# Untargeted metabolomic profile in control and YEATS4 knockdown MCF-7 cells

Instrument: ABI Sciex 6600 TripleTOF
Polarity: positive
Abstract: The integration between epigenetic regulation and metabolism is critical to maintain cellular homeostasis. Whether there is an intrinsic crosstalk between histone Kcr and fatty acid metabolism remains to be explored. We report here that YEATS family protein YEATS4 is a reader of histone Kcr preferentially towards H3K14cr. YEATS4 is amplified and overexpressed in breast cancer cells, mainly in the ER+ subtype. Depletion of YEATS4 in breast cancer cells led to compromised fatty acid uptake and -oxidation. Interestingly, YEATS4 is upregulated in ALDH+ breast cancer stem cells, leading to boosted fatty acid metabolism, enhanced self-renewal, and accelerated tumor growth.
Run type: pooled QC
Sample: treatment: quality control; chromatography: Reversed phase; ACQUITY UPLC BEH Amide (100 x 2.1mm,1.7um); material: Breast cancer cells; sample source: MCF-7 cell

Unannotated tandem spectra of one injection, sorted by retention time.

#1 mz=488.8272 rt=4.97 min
-----
176.8812 / 100%
292.8673 / 72%
94.9304 / 14%
121.9662 / 14%
194.8792 / 14%
211.8936 / 14%
232.0884 / 14%
236.8939 / 14%
247.9345 / 14%
369.1177 / 14%
-----

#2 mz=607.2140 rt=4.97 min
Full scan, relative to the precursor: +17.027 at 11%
-----
607.2160 / 100%
563.1903 / 42%
176.8793 / 25%
178.8793 / 25%
292.8625 / 17%
577.2008 / 17%
46.0054 / 8%
74.9426 / 8%
94.9304 / 8%
103.9047 / 8%
-----

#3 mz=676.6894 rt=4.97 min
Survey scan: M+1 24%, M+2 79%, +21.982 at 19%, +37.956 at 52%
-----
508.6891 / 100%
452.7258 / 43%
454.7195 / 43%
176.8812 / 22%
178.8830 / 22%
472.7225 / 22%
552.7170 / 22%
607.2299 / 22%
55.9568 / 11%
60.9071 / 11%
-----

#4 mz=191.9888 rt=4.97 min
-----
43.0195 / 100%
48.9675 / 100%
70.0550 / 100%
161.0792 / 100%
180.0671 / 100%
40.0474 / 86%
78.1031 / 86%
79.0387 / 86%
80.0464 / 86%
83.0374 / 86%
-----

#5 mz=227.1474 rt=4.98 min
-----
84.0832 / 100%
168.1416 / 5%
168.8421 / 5%
218.0461 / 5%
222.1011 / 5%
42.0324 / 2%
44.0142 / 2%
57.0332 / 2%
82.0632 / 2%
84.9993 / 2%
-----

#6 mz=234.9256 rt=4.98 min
-----
178.8791 / 100%
84.0819 / 40%
136.9442 / 40%
176.8810 / 40%
45.0354 / 20%
217.7743 / 20%
144.1731 / 17%
147.8291 / 17%
150.1638 / 17%
150.9070 / 17%
-----

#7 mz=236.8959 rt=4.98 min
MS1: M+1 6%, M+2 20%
-----
40.9615 / 100%
176.8829 / 82%
125.0758 / 75%
94.9331 / 48%
43.0112 / 12%
59.0524 / 12%
102.0677 / 12%
120.1061 / 12%
121.0675 / 12%
162.0599 / 12%
-----

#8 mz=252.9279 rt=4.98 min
-----
94.9317 / 100%
40.9615 / 67%
80.0514 / 33%
98.9778 / 33%
124.1079 / 33%
178.8754 / 33%
42.0716 / 29%
44.0123 / 29%
164.8412 / 29%
165.9944 / 29%
-----

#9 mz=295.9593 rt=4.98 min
-----
96.9290 / 100%
136.0837 / 100%
149.0293 / 100%
178.8791 / 100%
189.9141 / 100%
57.0724 / 50%
117.9839 / 50%
132.0224 / 50%
138.1028 / 50%
180.8790 / 50%
-----

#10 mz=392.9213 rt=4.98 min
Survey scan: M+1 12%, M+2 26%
-----
136.9442 / 100%
176.8810 / 39%
178.8772 / 39%
294.9343 / 26%
57.0629 / 13%
94.9331 / 13%
104.9314 / 13%
129.0312 / 13%
151.0313 / 13%
153.0832 / 13%
-----

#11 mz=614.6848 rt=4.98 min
-----
176.8810 / 100%
452.7165 / 58%
178.8735 / 44%
428.8021 / 44%
454.7132 / 44%
356.8706 / 29%
370.7771 / 29%
446.7112 / 29%
472.7221 / 29%
508.7078 / 29%
-----

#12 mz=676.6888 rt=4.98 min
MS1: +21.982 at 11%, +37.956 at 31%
-----
508.6856 / 100%
452.7195 / 44%
454.7191 / 38%
176.8810 / 31%
552.7166 / 24%
178.8772 / 18%
510.6813 / 18%
227.0270 / 12%
456.8073 / 12%
472.7588 / 12%
-----

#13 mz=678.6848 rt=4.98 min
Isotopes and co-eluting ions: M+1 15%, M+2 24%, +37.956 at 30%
-----
510.6844 / 100%
176.8792 / 45%
456.7292 / 21%
178.8848 / 10%
442.9232 / 10%
452.7195 / 10%
454.7371 / 10%
508.6761 / 10%
208.8380 / 5%
303.0897 / 5%
-----

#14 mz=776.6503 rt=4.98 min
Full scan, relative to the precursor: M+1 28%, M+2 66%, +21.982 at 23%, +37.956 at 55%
-----
590.6279 / 100%
608.6709 / 74%
510.6844 / 40%
592.6310 / 28%
508.6888 / 22%
176.8792 / 17%
610.6732 / 17%
552.7100 / 11%
554.6875 / 11%
591.6428 / 11%
-----

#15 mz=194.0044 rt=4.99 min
-----
40.9633 / 100%
72.0451 / 50%
76.9782 / 50%
86.0390 / 50%
99.0141 / 50%
57.9827 / 43%
61.0178 / 43%
63.0121 / 43%
63.8999 / 43%
65.0747 / 43%
-----

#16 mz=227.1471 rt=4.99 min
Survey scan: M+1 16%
-----
84.0819 / 100%
82.0657 / 12%
41.0083 / 6%
42.0370 / 6%
79.0549 / 6%
85.0006 / 6%
103.0084 / 6%
123.0861 / 6%
213.9256 / 6%
150.1655 / 5%
-----

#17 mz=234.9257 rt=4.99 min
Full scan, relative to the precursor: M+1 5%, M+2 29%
-----
136.9409 / 100%
178.8772 / 81%
176.8773 / 47%
40.9615 / 31%
84.0793 / 31%
52.9527 / 16%
107.0452 / 16%
119.0764 / 16%
125.8692 / 16%
126.0885 / 16%
-----

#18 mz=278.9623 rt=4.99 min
-----
149.0293 / 100%
178.8791 / 22%
57.0703 / 11%
176.8848 / 8%
201.0522 / 6%
41.0407 / 2%
121.0366 / 2%
266.0131 / 2%
-----

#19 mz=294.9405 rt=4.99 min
-----
149.0276 / 100%
178.8772 / 100%
136.9458 / 75%
40.9606 / 50%
279.1049 / 50%
94.9331 / 25%
96.9304 / 25%
143.0884 / 25%
166.0107 / 25%
176.8829 / 25%
-----

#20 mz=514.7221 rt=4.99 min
-----
176.8829 / 100%
316.7884 / 22%
220.9151 / 13%
314.7954 / 13%
372.7552 / 13%
452.7195 / 13%
178.8810 / 9%
318.8303 / 9%
334.8870 / 9%
416.7381 / 9%
-----

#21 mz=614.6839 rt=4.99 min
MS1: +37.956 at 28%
-----
452.7135 / 100%
176.8792 / 51%
454.7102 / 51%
508.6888 / 41%
446.7023 / 30%
178.8810 / 20%
318.8955 / 20%
358.8299 / 20%
372.7769 / 20%
374.8719 / 20%
-----

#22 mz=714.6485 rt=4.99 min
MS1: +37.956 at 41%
-----
590.6415 / 100%
176.8810 / 63%
510.6844 / 51%
396.8106 / 25%
452.7105 / 25%
454.6982 / 25%
472.7191 / 25%
494.7907 / 25%
528.7634 / 25%
552.6901 / 25%
-----

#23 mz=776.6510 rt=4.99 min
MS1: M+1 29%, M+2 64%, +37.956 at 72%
-----
590.6279 / 100%
608.6536 / 35%
510.6717 / 30%
592.6414 / 23%
554.7040 / 14%
591.6291 / 14%
610.6697 / 14%
176.8867 / 9%
178.8791 / 9%
454.7132 / 9%
-----

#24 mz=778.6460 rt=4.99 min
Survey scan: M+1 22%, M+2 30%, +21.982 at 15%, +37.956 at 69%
-----
592.6379 / 100%
176.8848 / 17%
610.6454 / 17%
418.8264 / 12%
510.6813 / 12%
590.6484 / 12%
594.6376 / 12%
608.6674 / 12%
197.9971 / 6%
238.2498 / 6%
-----

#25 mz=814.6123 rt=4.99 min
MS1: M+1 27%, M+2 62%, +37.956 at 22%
-----
646.6144 / 100%
592.6310 / 47%
590.6313 / 33%
610.6592 / 33%
690.6304 / 33%
176.8867 / 25%
708.6292 / 25%
178.8772 / 17%
512.6872 / 17%
550.7524 / 17%
-----

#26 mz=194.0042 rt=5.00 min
-----
40.9597 / 100%
43.0185 / 50%
67.9039 / 50%
75.0910 / 50%
89.1032 / 50%
49.0344 / 43%
52.9005 / 43%
58.0737 / 43%
59.9620 / 43%
60.9355 / 43%
-----

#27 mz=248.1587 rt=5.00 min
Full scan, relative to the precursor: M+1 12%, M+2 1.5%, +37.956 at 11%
-----
85.0291 / 100%
103.0383 / 9%
94.9303 / 7%
43.0176 / 4%
45.0345 / 4%
59.0492 / 4%
60.0817 / 4%
84.0870 / 4%
87.0418 / 4%
144.1073 / 4%
-----

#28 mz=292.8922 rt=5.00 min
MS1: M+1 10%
-----
96.9289 / 100%
176.8810 / 54%
94.9344 / 52%
40.9633 / 16%
85.0317 / 16%
232.8403 / 11%
115.0877 / 5%
145.0620 / 5%
147.9094 / 5%
166.8302 / 5%
-----

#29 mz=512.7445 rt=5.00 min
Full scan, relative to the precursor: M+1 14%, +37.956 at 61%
-----
176.8791 / 100%
314.8004 / 40%
178.8828 / 30%
370.7689 / 24%
316.8058 / 18%
136.9441 / 12%
245.2330 / 12%
414.7608 / 12%
141.9810 / 6%
177.8843 / 6%
-----

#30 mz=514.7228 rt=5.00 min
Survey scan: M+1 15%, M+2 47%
-----
176.8810 / 100%
178.8791 / 19%
318.8979 / 15%
452.7134 / 15%
314.7929 / 11%
316.8033 / 11%
370.7635 / 11%
136.9441 / 8%
334.8766 / 8%
372.7714 / 8%
-----

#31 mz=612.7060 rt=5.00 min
-----
176.8810 / 100%
452.7194 / 90%
372.7632 / 46%
370.7716 / 44%
318.9030 / 23%
426.7905 / 23%
178.8847 / 16%
223.0865 / 16%
314.8054 / 16%
316.7933 / 16%
-----

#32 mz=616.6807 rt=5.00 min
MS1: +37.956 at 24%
-----
396.8105 / 100%
176.8847 / 91%
298.8255 / 54%
454.7160 / 54%
178.8772 / 36%
225.8722 / 36%
264.8178 / 36%
314.8527 / 36%
354.7921 / 36%
398.8231 / 36%
-----

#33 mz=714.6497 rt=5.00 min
-----
510.6843 / 100%
176.8773 / 98%
590.6312 / 80%
396.8049 / 64%
456.7201 / 48%
458.8159 / 48%
178.8734 / 32%
414.8495 / 32%
452.7881 / 32%
454.7310 / 32%
-----

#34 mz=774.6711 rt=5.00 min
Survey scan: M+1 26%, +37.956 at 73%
-----
508.6855 / 100%
606.6614 / 100%
552.6999 / 85%
608.6707 / 51%
590.6448 / 39%
550.6962 / 35%
510.6970 / 28%
650.6660 / 28%
176.8810 / 21%
452.7074 / 21%
-----

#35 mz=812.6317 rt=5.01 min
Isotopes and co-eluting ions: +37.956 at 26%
-----
590.6209 / 100%
608.6603 / 65%
688.6373 / 54%
176.8791 / 43%
606.6787 / 43%
178.8791 / 32%
508.6696 / 32%
652.6858 / 32%
690.6082 / 32%
116.9390 / 22%
-----

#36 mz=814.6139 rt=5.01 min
-----
646.5928 / 100%
690.6303 / 47%
592.6378 / 47%
176.8810 / 38%
550.7589 / 28%
648.5884 / 28%
427.3771 / 19%
514.7863 / 19%
558.7993 / 19%
590.6483 / 19%
-----

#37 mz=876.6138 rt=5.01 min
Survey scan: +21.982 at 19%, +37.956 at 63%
-----
646.6071 / 100%
690.6044 / 87%
648.5955 / 44%
692.5965 / 44%
592.6275 / 33%
176.8810 / 26%
660.6014 / 26%
661.5950 / 20%
61.0629 / 13%
178.8753 / 13%
-----

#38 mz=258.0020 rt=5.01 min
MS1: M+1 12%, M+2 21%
-----
98.9776 / 100%
108.9305 / 50%
176.8771 / 50%
40.9596 / 25%
70.0679 / 25%
94.9576 / 25%
170.9943 / 21%
174.1254 / 21%
175.1543 / 21%
175.8468 / 21%
-----

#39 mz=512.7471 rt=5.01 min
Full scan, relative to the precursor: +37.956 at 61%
-----
176.8808 / 100%
94.9316 / 61%
314.7950 / 32%
316.8029 / 17%
370.7685 / 17%
136.9440 / 14%
178.8789 / 14%
414.7574 / 10%
138.9362 / 7%
218.9661 / 7%
-----

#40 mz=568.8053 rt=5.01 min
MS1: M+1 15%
-----
176.8789 / 100%
372.7547 / 11%
370.7631 / 9%
205.9819 / 6%
274.8617 / 6%
314.8050 / 6%
316.8004 / 6%
44.9072 / 3%
63.9998 / 3%
130.0099 / 3%
-----

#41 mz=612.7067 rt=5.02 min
-----
176.8808 / 100%
452.7129 / 87%
372.7655 / 34%
370.7685 / 32%
178.8808 / 16%
316.7880 / 16%
318.9001 / 16%
356.8701 / 16%
414.7803 / 16%
416.8752 / 16%
-----

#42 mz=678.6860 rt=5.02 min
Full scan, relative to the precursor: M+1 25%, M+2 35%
-----
510.6805 / 100%
454.7155 / 36%
456.7076 / 33%
176.8808 / 27%
554.6934 / 22%
178.8789 / 16%
452.7099 / 16%
222.8302 / 11%
372.7764 / 11%
414.7832 / 11%
-----

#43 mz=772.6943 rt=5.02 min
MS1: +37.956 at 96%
-----
550.6923 / 100%
552.6960 / 51%
176.8789 / 43%
508.6849 / 43%
568.7224 / 40%
606.6573 / 39%
470.7588 / 33%
648.6735 / 26%
452.7099 / 22%
468.7332 / 15%
-----

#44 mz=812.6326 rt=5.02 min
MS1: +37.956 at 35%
-----
590.6339 / 100%
608.6562 / 84%
176.8789 / 78%
688.6107 / 58%
510.6933 / 26%
550.7055 / 26%
554.6834 / 26%
606.6711 / 26%
178.8789 / 20%
470.7466 / 20%
-----

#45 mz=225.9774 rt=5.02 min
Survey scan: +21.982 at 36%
-----
107.0524 / 100%
79.0510 / 50%
89.1243 / 50%
105.0335 / 50%
136.1491 / 50%
185.1622 / 50%
76.0586 / 43%
77.8871 / 43%
81.0579 / 43%
82.0924 / 43%
-----

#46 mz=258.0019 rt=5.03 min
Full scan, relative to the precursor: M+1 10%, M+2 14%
-----
98.9762 / 100%
70.9896 / 33%
94.9179 / 33%
104.9111 / 33%
105.0494 / 33%
121.1091 / 33%
124.8588 / 33%
131.1372 / 33%
156.9904 / 33%
180.0386 / 33%
-----

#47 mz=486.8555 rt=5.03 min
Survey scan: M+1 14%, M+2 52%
-----
94.9316 / 100%
176.8808 / 40%
138.9412 / 15%
192.9160 / 14%
136.9407 / 11%
191.9841 / 8%
178.8770 / 6%
290.8954 / 6%
55.9861 / 3%
93.0690 / 3%
-----

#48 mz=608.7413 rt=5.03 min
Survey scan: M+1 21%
-----
176.8789 / 100%
412.7792 / 93%
314.7975 / 84%
234.9270 / 38%
136.9423 / 34%
178.8789 / 22%
452.7218 / 17%
94.9316 / 11%
183.1482 / 11%
258.0032 / 11%
-----

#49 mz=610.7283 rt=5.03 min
-----
370.7685 / 100%
176.8771 / 42%
314.7975 / 40%
414.7689 / 34%
316.7880 / 24%
412.7935 / 24%
234.9227 / 19%
468.7575 / 19%
136.9407 / 14%
178.8770 / 14%
-----

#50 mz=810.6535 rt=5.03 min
-----
606.6711 / 100%
552.6993 / 87%
176.8789 / 65%
650.6831 / 40%
590.6339 / 36%
704.6421 / 35%
550.7055 / 32%
508.6944 / 29%
570.7418 / 28%
608.6527 / 24%
-----

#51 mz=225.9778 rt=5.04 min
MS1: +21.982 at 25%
-----
107.0495 / 100%
218.1766 / 100%
48.9114 / 50%
51.9531 / 50%
102.9740 / 50%
114.8435 / 50%
120.0613 / 50%
127.1035 / 50%
164.9259 / 50%
187.0872 / 50%
-----

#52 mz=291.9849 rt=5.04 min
-----
94.9316 / 100%
194.0009 / 37%
176.8790 / 35%
40.9614 / 22%
191.9880 / 14%
44.0086 / 3%
83.0540 / 3%
123.1577 / 3%
136.9374 / 3%
156.0849 / 3%
-----

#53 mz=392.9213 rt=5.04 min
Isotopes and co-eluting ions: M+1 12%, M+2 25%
-----
136.9424 / 100%
94.9303 / 7%
176.8771 / 5%
148.9142 / 4%
178.8808 / 4%
191.9900 / 4%
-----

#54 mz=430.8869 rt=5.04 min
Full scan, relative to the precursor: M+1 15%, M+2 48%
-----
136.9440 / 100%
234.9292 / 6%
-----

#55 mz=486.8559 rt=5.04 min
-----
136.9440 / 100%
94.9316 / 39%
192.9082 / 34%
191.9919 / 17%
234.9206 / 17%
176.8734 / 14%
178.8752 / 7%
224.8298 / 7%
290.8979 / 7%
94.1200 / 3%
-----

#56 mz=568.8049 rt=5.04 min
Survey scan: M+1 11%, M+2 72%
-----
176.8809 / 100%
234.9228 / 19%
136.9424 / 14%
372.7602 / 7%
178.8789 / 6%
314.7951 / 6%
101.8718 / 4%
316.7981 / 4%
322.7592 / 4%
370.7659 / 4%
-----

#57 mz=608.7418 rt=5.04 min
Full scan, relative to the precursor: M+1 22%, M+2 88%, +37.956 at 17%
-----
176.8790 / 100%
314.7951 / 74%
412.7879 / 53%
178.8827 / 15%
454.7157 / 15%
295.9727 / 10%
452.7130 / 10%
61.0419 / 5%
84.0921 / 5%
94.9316 / 5%
-----

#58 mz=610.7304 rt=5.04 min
-----
370.7659 / 100%
176.8827 / 69%
414.7834 / 58%
316.7956 / 44%
314.7976 / 38%
178.8789 / 34%
412.7851 / 23%
234.9228 / 18%
316.9282 / 18%
218.9516 / 9%
-----

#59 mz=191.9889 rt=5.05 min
-----
59.9565 / 100%
66.0144 / 100%
110.1396 / 100%
166.2116 / 100%
169.9668 / 100%
72.0367 / 86%
72.8849 / 86%
74.0195 / 86%
76.0917 / 86%
76.8955 / 86%
-----

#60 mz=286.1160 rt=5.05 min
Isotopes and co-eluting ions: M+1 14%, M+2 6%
-----
236.9887 / 100%
167.0897 / 50%
207.0544 / 50%
209.9889 / 50%
246.2860 / 50%
247.9650 / 50%
251.1264 / 50%
186.0468 / 43%
190.2395 / 43%
191.1341 / 43%
-----

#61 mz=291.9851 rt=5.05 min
-----
94.9316 / 100%
176.8771 / 77%
194.0068 / 75%
40.9623 / 38%
191.9900 / 23%
72.0450 / 8%
107.1368 / 8%
136.9440 / 8%
138.9230 / 8%
175.8954 / 8%
-----

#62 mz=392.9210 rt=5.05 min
-----
136.9440 / 100%
94.9316 / 30%
176.8809 / 30%
40.9632 / 15%
165.0414 / 15%
195.0005 / 15%
61.9268 / 7%
96.9316 / 7%
115.9728 / 7%
137.0888 / 7%
-----

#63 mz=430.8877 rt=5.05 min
-----
136.9440 / 100%
234.9249 / 5%
-----

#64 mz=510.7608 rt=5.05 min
-----
136.9424 / 100%
176.8809 / 95%
314.7976 / 42%
178.8752 / 13%
234.9292 / 13%
454.7007 / 7%
50.0682 / 3%
88.9957 / 3%
91.0035 / 3%
126.9942 / 3%
-----

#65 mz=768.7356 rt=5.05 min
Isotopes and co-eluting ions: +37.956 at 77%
-----
510.7633 / 100%
412.7765 / 82%
566.7268 / 81%
176.8809 / 67%
468.7394 / 49%
512.7599 / 37%
430.8149 / 26%
528.7919 / 22%
314.7976 / 20%
414.7919 / 18%
-----

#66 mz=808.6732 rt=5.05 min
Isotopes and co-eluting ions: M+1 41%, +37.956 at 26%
-----
550.6924 / 100%
176.8790 / 48%
568.7192 / 45%
648.6774 / 39%
566.7268 / 35%
470.7406 / 25%
606.6575 / 21%
468.7486 / 16%
666.7194 / 16%
512.7599 / 16%
-----

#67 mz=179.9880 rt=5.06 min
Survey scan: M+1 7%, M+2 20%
-----
40.9632 / 100%
45.0400 / 100%
56.9641 / 100%
64.0830 / 100%
83.8744 / 100%
119.0072 / 100%
165.9851 / 100%
177.8334 / 100%
40.0117 / 86%
42.0469 / 86%
-----

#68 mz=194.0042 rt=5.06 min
-----
40.9641 / 100%
80.9048 / 33%
130.0323 / 33%
181.0204 / 33%
189.9293 / 33%
73.0997 / 29%
78.0185 / 29%
79.9482 / 29%
83.9426 / 29%
112.0935 / 29%
-----

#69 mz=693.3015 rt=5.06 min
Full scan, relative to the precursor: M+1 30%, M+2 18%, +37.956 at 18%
-----
693.3058 / 100%
649.2712 / 22%
176.8770 / 6%
631.2565 / 4%
675.2848 / 3%
234.9204 / 3%
178.8807 / 2%
290.9001 / 2%
372.8495 / 2%
619.2628 / 2%
-----

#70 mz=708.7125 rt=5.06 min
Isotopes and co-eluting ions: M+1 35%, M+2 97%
-----
693.3058 / 100%
414.7744 / 25%
468.7513 / 22%
649.2640 / 21%
370.7656 / 18%
412.7733 / 17%
176.8789 / 16%
512.7531 / 12%
178.8750 / 10%
566.7331 / 8%
-----

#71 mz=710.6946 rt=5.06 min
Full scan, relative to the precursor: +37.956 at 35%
-----
176.8807 / 100%
452.7246 / 90%
470.7433 / 59%
372.7735 / 52%
416.8780 / 51%
414.7744 / 49%
550.6855 / 39%
356.8699 / 32%
412.7876 / 32%
468.7452 / 32%
-----

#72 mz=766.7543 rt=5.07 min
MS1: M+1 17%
-----
176.8789 / 100%
510.7597 / 91%
372.8495 / 77%
412.7705 / 72%
428.8042 / 68%
526.7865 / 65%
374.8440 / 64%
472.8191 / 62%
330.8250 / 39%
608.7391 / 33%
-----

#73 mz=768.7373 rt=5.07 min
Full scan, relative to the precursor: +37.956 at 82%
-----
510.7597 / 100%
412.7819 / 74%
468.7421 / 61%
176.8789 / 46%
566.7365 / 46%
512.7563 / 38%
528.7980 / 35%
430.8146 / 30%
608.7531 / 28%
414.7773 / 27%
-----

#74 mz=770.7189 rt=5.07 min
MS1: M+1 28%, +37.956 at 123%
-----
550.6954 / 100%
468.7482 / 74%
566.7264 / 74%
568.7322 / 60%
176.8770 / 58%
512.7563 / 58%
414.7830 / 36%
510.7502 / 33%
412.7848 / 27%
470.7464 / 23%
-----

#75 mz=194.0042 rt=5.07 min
-----
40.9650 / 100%
58.9303 / 33%
70.0102 / 33%
79.0223 / 33%
164.9980 / 33%
43.9703 / 29%
52.9127 / 29%
57.0182 / 29%
57.9698 / 29%
73.0769 / 29%
-----

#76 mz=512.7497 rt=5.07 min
-----
136.9406 / 100%
176.8807 / 83%
314.7949 / 27%
178.8844 / 22%
218.9514 / 17%
234.9226 / 17%
316.7978 / 17%
370.7683 / 17%
316.9329 / 9%
414.7430 / 9%
-----

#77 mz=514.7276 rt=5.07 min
-----
176.8807 / 100%
316.8053 / 21%
136.9423 / 14%
178.8713 / 14%
318.8975 / 14%
452.7097 / 14%
138.9395 / 11%
234.9247 / 11%
274.9129 / 11%
94.9398 / 7%
-----

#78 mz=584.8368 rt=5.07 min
-----
290.8929 / 100%
176.8789 / 85%
94.9302 / 72%
191.9840 / 57%
192.9178 / 57%
178.8807 / 43%
234.9269 / 29%
362.7534 / 29%
452.7306 / 29%
552.6990 / 29%
-----

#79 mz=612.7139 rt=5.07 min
-----
176.8807 / 100%
452.7216 / 44%
372.7599 / 22%
316.7953 / 20%
234.9269 / 16%
236.9215 / 16%
318.8925 / 16%
356.8726 / 16%
370.7602 / 16%
178.8788 / 12%
-----

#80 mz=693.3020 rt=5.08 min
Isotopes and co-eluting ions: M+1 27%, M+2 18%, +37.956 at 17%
-----
693.2983 / 100%
649.2676 / 23%
631.2671 / 4%
675.2848 / 3%
176.8807 / 2%
619.2488 / 1%
663.2869 / 1%
452.7097 / 1%
525.8032 / 1%
616.2484 / 1%
-----

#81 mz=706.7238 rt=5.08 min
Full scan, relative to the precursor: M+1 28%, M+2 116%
-----
693.3021 / 100%
649.2819 / 21%
176.8807 / 19%
412.7733 / 16%
314.8024 / 7%
631.2565 / 7%
178.8769 / 6%
510.7597 / 6%
172.7945 / 3%
194.0008 / 3%
-----

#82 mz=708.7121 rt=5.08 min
-----
468.7513 / 100%
176.8789 / 85%
412.7791 / 55%
414.7744 / 53%
370.7629 / 52%
314.7949 / 28%
178.8807 / 21%
512.7659 / 21%
566.7197 / 21%
234.9204 / 14%
-----

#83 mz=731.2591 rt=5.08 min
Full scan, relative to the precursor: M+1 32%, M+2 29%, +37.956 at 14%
-----
701.2361 / 100%
176.8826 / 51%
412.7705 / 30%
657.2057 / 24%
178.8732 / 13%
330.8276 / 13%
510.7661 / 13%
468.7634 / 11%
566.7264 / 11%
314.7924 / 8%
-----

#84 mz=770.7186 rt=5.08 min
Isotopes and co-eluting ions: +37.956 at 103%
-----
468.7452 / 100%
566.7230 / 82%
550.7020 / 72%
512.7627 / 62%
176.8789 / 41%
414.7802 / 40%
568.7355 / 30%
412.7819 / 29%
470.7464 / 28%
648.6804 / 23%
-----

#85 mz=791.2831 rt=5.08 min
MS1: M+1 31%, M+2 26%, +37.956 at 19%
-----
701.2436 / 100%
693.3021 / 47%
713.2520 / 7%
731.2562 / 4%
657.2129 / 3%
649.2604 / 3%
176.8807 / 3%
-----

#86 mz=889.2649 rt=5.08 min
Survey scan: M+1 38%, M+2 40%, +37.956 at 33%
-----
701.2473 / 100%
693.2983 / 45%
731.2638 / 33%
739.2014 / 29%
769.2196 / 16%
799.2273 / 11%
713.2295 / 8%
829.2383 / 7%
176.8789 / 6%
751.2094 / 3%
-----

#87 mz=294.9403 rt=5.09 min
-----
96.9289 / 100%
94.9316 / 50%
98.9287 / 25%
111.0974 / 25%
136.9572 / 25%
176.8864 / 25%
198.0958 / 25%
238.1541 / 25%
239.2484 / 25%
246.0324 / 25%
-----

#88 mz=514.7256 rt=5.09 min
-----
176.8790 / 100%
178.8789 / 17%
316.7980 / 14%
452.7159 / 14%
138.9429 / 10%
236.9281 / 10%
314.7976 / 10%
416.7549 / 10%
94.9330 / 7%
136.9424 / 7%
-----

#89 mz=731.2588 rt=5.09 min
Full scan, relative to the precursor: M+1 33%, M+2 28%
-----
701.2478 / 100%
176.8771 / 41%
412.7822 / 31%
370.7604 / 24%
468.7485 / 24%
510.7537 / 20%
657.2278 / 20%
452.7279 / 15%
566.7201 / 15%
178.8770 / 10%
-----

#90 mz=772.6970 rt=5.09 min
-----
550.6990 / 100%
552.6928 / 46%
568.7225 / 43%
508.6882 / 39%
176.8790 / 28%
606.6505 / 27%
470.7375 / 26%
452.7159 / 23%
512.7535 / 20%
701.2515 / 18%
-----

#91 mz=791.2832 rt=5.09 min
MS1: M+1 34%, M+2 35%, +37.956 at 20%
-----
701.2441 / 100%
693.3099 / 59%
649.2716 / 6%
176.8752 / 6%
657.2278 / 5%
713.2562 / 5%
178.8770 / 4%
550.7056 / 4%
552.6598 / 4%
605.7543 / 4%
-----

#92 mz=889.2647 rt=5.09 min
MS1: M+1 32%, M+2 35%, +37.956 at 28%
-----
701.2366 / 100%
693.2988 / 39%
731.2567 / 29%
739.2095 / 20%
829.2429 / 14%
176.8790 / 10%
619.6060 / 10%
769.2162 / 10%
799.2477 / 10%
178.8789 / 7%
-----

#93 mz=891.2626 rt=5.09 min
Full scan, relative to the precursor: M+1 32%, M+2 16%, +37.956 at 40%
-----
703.2589 / 100%
701.2292 / 93%
731.2529 / 66%
176.8790 / 60%
771.2171 / 47%
693.3099 / 38%
733.2494 / 38%
739.2095 / 38%
741.2017 / 38%
801.2235 / 38%
-----

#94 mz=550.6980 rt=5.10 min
-----
176.8827 / 100%
452.7159 / 66%
136.9424 / 62%
314.7926 / 24%
178.8714 / 16%
354.7838 / 16%
422.8738 / 16%
109.1007 / 8%
112.9567 / 8%
225.9988 / 8%
-----

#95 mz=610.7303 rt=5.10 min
-----
370.7658 / 100%
314.8001 / 55%
176.8846 / 39%
316.8030 / 34%
414.7461 / 27%
178.8808 / 14%
388.7580 / 14%
400.9952 / 14%
412.7850 / 14%
445.8645 / 14%
-----

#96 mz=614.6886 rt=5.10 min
-----
176.8827 / 100%
452.7159 / 80%
454.7216 / 69%
178.8789 / 55%
314.8674 / 42%
396.7961 / 42%
446.6929 / 42%
508.6977 / 42%
94.9344 / 28%
316.8055 / 28%
-----

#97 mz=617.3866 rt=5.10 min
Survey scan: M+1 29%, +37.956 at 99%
-----
617.3901 / 100%
555.3888 / 2%
399.2523 / 2%
176.8827 / 1%
178.8827 / 1%
516.3430 / 1%
59.9227 / 1%
253.1728 / 1%
470.3321 / 1%
481.3067 / 1%
-----

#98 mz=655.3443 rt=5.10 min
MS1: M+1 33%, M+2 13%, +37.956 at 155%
-----
655.3412 / 100%
617.3936 / 12%
176.8846 / 7%
611.3151 / 4%
637.3235 / 2%
178.8770 / 2%
536.2770 / 2%
314.8001 / 1%
555.3888 / 1%
555.6638 / 1%
-----

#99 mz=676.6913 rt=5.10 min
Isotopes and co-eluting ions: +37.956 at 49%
-----
508.6850 / 100%
452.7189 / 34%
176.8827 / 31%
454.7007 / 29%
552.7027 / 16%
510.6839 / 13%
178.8752 / 7%
374.7681 / 7%
470.7406 / 7%
472.7338 / 7%
-----

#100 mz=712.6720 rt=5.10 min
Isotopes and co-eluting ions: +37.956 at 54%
-----
454.7126 / 100%
508.6977 / 67%
176.8790 / 53%
452.7159 / 39%
472.7399 / 39%
526.7481 / 39%
552.6928 / 29%
215.1914 / 20%
528.6464 / 20%
606.6643 / 20%
-----
